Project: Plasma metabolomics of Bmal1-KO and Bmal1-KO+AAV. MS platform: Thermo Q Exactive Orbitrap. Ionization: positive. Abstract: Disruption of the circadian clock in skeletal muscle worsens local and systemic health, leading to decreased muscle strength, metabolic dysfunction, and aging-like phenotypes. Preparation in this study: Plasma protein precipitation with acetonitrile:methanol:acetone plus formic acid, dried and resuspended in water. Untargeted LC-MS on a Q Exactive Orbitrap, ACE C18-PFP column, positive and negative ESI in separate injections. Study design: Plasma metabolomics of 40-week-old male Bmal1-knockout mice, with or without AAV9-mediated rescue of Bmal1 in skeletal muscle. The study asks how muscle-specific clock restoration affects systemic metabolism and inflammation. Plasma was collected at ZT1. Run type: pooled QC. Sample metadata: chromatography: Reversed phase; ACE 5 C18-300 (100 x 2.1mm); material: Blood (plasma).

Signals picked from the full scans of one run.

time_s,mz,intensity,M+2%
670,214.151,3.4e4,-
671,235.130,1.1e5,-
671,230.174,9.0e4,-
672,253.104,7.7e4,-
672,248.149,4.3e4,-
672,251.104,2.9e4,-
672,176.107,3.2e4,-
672,258.205,4.0e4,-
673,261.109,2.3e5,-
673,239.127,1.2e5,-
673,163.075,1.0e5,-
674,341.156,5.4e4,-
674,336.201,3.2e4,-
674,313.236,1.5e5,-
674,295.225,1.4e5,-
674,353.229,1.3e5,-
674,427.265,5.4e4,-
675,81.521,3.4e5,-
675,243.158,1.4e5,-
675,322.185,5.6e4,-
675,265.140,4.3e4,-
675,181.158,1.2e5,-
675,177.127,6.1e4,-
675,350.216,5.0e4,-
675,163.148,4.8e4,-
675,163.039,4.1e4,-
675,217.179,3.5e4,-
676,207.135,2.2e5,-
676,327.140,1.8e5,-
676,155.143,1.6e5,-
676,202.180,8.2e4,-
676,343.114,7.6e4,-
676,385.182,5.0e4,-
676,230.211,4.1e4,-
676,343.188,3.0e4,-
676,177.163,1.3e5,-
676,244.226,5.8e4,-
676,195.174,2.0e5,-
678,165.127,4.9e4,-
678,151.148,4.3e4,-
